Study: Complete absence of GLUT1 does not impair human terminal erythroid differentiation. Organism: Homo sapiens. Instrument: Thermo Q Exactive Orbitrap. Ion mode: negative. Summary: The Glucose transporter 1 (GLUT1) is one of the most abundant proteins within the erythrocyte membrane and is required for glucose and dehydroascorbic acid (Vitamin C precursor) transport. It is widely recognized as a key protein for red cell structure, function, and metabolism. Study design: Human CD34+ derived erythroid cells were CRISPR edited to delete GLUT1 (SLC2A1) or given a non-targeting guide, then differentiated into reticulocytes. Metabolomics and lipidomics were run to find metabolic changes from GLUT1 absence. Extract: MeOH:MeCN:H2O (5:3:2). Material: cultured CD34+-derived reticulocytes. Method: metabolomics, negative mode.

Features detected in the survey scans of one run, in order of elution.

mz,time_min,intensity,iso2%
416.8621,0.79,6.0e3,-
418.8200,0.79,5.6e3,-
344.8956,0.79,4.6e3,-
180.0655,0.79,4.5e3,-
354.8615,0.79,4.4e3,-
388.8688,0.79,4.3e3,-
362.8661,0.79,3.4e3,-
334.8591,0.80,1.5e4,-
426.8649,0.80,1.0e4,-
292.8820,0.80,9.2e3,-
308.8558,0.80,8.9e3,-
300.9528,0.80,8.8e3,-
494.8523,0.80,7.5e3,-
510.8259,0.80,7.5e3,-
594.7883,0.80,6.6e3,-
526.8001,0.80,6.2e3,-
320.8829,0.80,6.1e3,-
576.7976,0.80,5.9e3,-
343.0346,0.80,4.3e3,-
294.8790,0.80,4.3e3,-
440.8807,0.80,4.2e3,-
348.8488,0.80,4.1e3,-
610.7624,0.80,4.0e3,-
166.0498,0.80,3.4e3,-
462.8024,0.80,3.0e3,-
342.9035,0.81,9.0e3,-
276.9082,0.81,7.1e3,-
198.0738,0.81,6.8e3,-
324.8301,0.81,4.0e3,-
392.8176,0.81,3.9e3,-
560.8238,0.81,3.8e3,-
210.9174,0.81,3.6e3,-
492.8365,0.81,3.5e3,-
458.8472,0.81,2.8e3,-
286.8741,0.82,4.7e3,-
310.8533,0.82,4.0e3,-
474.8211,0.82,3.5e3,-
200.8888,0.82,2.5e3,-
312.8694,0.82,2.2e3,-
208.9204,0.82,1.0e4,-
358.8776,0.82,9.1e3,-
374.8516,0.82,6.6e3,-
367.1051,0.82,6.0e3,-
458.8128,0.82,4.8e3,-
432.8104,0.82,3.4e3,-
390.8255,0.82,3.1e3,-
86.0231,0.82,2.0e3,-
80.9152,0.83,8.5e3,-
306.8641,0.83,7.7e3,-
108.9004,0.83,6.7e3,-
456.8562,0.83,6.0e3,-
424.8492,0.83,5.7e3,-
248.9133,0.83,5.3e3,-
440.8232,0.83,5.1e3,-
177.9849,0.83,5.1e3,-
356.9193,0.83,4.3e3,-
145.9484,0.83,4.2e3,-
408.8754,0.83,4.0e3,-
332.8749,0.83,3.5e3,-
350.8327,0.83,3.2e3,-
146.9818,0.83,2.9e3,-
522.8262,0.83,2.4e3,-
548.8031,0.83,2.4e3,-
313.0212,0.83,2.0e3,-
234.9234,0.84,5.7e4,-
250.8975,0.84,3.0e4,-
274.9163,0.84,1.7e4,-
248.9392,0.84,1.4e4,-
258.9422,0.84,1.1e4,-
264.8873,0.84,6.7e3,-
195.0442,0.84,6.0e3,-
505.9881,0.84,5.8e3,-
252.8957,0.84,4.7e3,-
348.8748,0.84,4.6e3,-
396.8542,0.84,3.1e3,-
364.8226,0.84,2.8e3,-
199.1331,0.84,2.5e3,-
216.0356,0.84,2.5e3,-
282.8588,0.84,2.4e3,-
84.9891,0.85,6.2e4,-
190.9540,0.85,2.1e4,-
224.8945,0.85,1.2e4,-
275.0472,0.85,9.5e3,-
128.9791,0.85,7.4e3,-
372.8358,0.85,7.1e3,-
304.9059,0.85,5.3e3,-
212.8734,0.85,4.4e3,-
268.8873,0.85,3.8e3,-
154.9270,0.85,3.4e3,-
346.8330,0.85,3.3e3,-
214.8656,0.85,3.3e3,-
166.9740,0.85,3.1e3,-
296.8352,0.85,3.1e3,-
76.9573,0.85,3.0e3,-
362.8073,0.85,2.9e3,-
182.9093,0.85,2.4e3,-
178.9717,0.85,2.2e3,-
496.7898,0.85,2.2e3,-
144.9532,0.86,1.2e4,-
196.8992,0.86,7.3e3,-
74.9603,0.86,6.9e3,-
280.8613,0.86,5.8e3,-
372.8937,0.86,4.9e3,-
524.7842,0.86,4.1e3,-
272.9580,0.86,3.8e3,-
346.9161,0.86,3.4e3,-
390.8591,0.86,3.3e3,-
306.8979,0.86,3.3e3,-
184.9250,0.86,3.2e3,-
198.8964,0.86,3.1e3,-
480.8157,0.86,2.9e3,-
132.0288,0.86,2.3e3,-
208.9262,0.86,2.3e3,-
538.8004,0.86,2.2e3,-
386.8255,0.86,2.0e3,-
240.8687,0.87,6.6e3,-
326.8276,0.87,3.0e3,-
226.8917,0.87,5.2e3,-
278.9032,0.87,2.1e3,-
206.9282,0.88,2.5e4,-
290.8902,0.88,1.6e4,-
456.7973,0.88,3.0e3,-
222.9362,0.88,2.8e3,-
99.0072,0.88,2.6e3,-
232.9651,0.89,1.1e4,-
356.8619,0.89,8.8e3,-
340.8879,0.89,7.0e3,-
90.9342,0.89,4.0e3,-
158.9690,0.89,3.2e3,-
438.8649,0.89,3.1e3,-
454.8389,0.89,2.7e3,-
386.8515,0.89,2.3e3,-
220.8866,0.90,1.2e4,-
272.9006,0.90,1.1e4,-
264.9134,0.90,8.1e3,-
304.8484,0.90,6.9e3,-
266.8717,0.90,6.0e3,-
312.8933,0.90,4.1e3,-
412.8285,0.90,3.7e3,-
354.9035,0.90,3.5e3,-
330.9426,0.90,3.5e3,-
238.8764,0.90,3.4e3,-
380.8810,0.90,3.0e3,-
266.8846,0.90,2.8e3,-
224.9002,0.90,2.6e3,-
414.8211,0.90,2.5e3,-
202.9121,0.90,2.5e3,-
214.8706,0.90,2.2e3,-
302.8643,0.90,2.2e3,-
213.1853,0.90,2.2e3,-
410.8702,0.90,1.6e3,-
142.9739,0.91,3.2e4,-
100.9631,0.91,2.0e4,-
288.8745,0.91,1.3e4,-
116.9581,0.91,7.8e3,-
288.9318,0.91,5.8e3,-
180.9252,0.91,5.4e3,-
262.8716,0.91,4.2e3,-
318.8381,0.91,2.8e3,-
426.8445,0.91,2.1e3,-
264.8690,0.91,1.9e3,-
122.9661,0.91,1.9e3,-
112.0389,0.91,1.8e3,-
134.9243,0.92,5.2e3,-
123.9792,0.92,4.8e3,-
262.9549,0.92,2.9e3,-
84.0268,0.92,2.6e3,-
94.0282,0.92,2.0e3,-
72.9681,0.92,1.9e3,-
162.9669,0.93,1.3e4,-
328.8671,0.93,6.0e3,-
160.9482,0.93,5.7e3,-
370.8777,0.93,4.5e3,-
150.9613,0.93,3.0e3,-
222.9023,0.93,1.5e4,-
100.9841,0.93,5.2e3,-
344.8409,0.93,4.6e3,-
184.9150,0.93,4.0e3,-
118.9502,0.93,3.5e3,-
144.9743,0.93,2.4e3,-
671.0992,0.93,2.3e3,-
184.9458,0.93,1.9e3,-
292.8891,0.93,1.8e3,-
162.9589,0.94,6.0e3,-
110.8975,0.94,3.5e3,-
320.0621,0.94,3.0e3,-
410.8125,0.94,2.7e3,-
350.8328,0.94,2.2e3,-
284.9158,0.94,1.9e3,-
118.9313,0.94,1.3e3,-
641.1267,0.94,1.3e3,-
394.8386,0.95,2.7e3,-
159.0651,0.95,2.3e3,-
129.0179,0.95,1.9e3,-
155.1066,0.95,1.6e3,-
527.9704,0.95,1.5e3,-
278.8455,0.96,4.4e3,-
189.0159,0.96,4.2e3,-
198.0399,0.96,3.4e3,-
342.8827,0.96,2.5e3,-
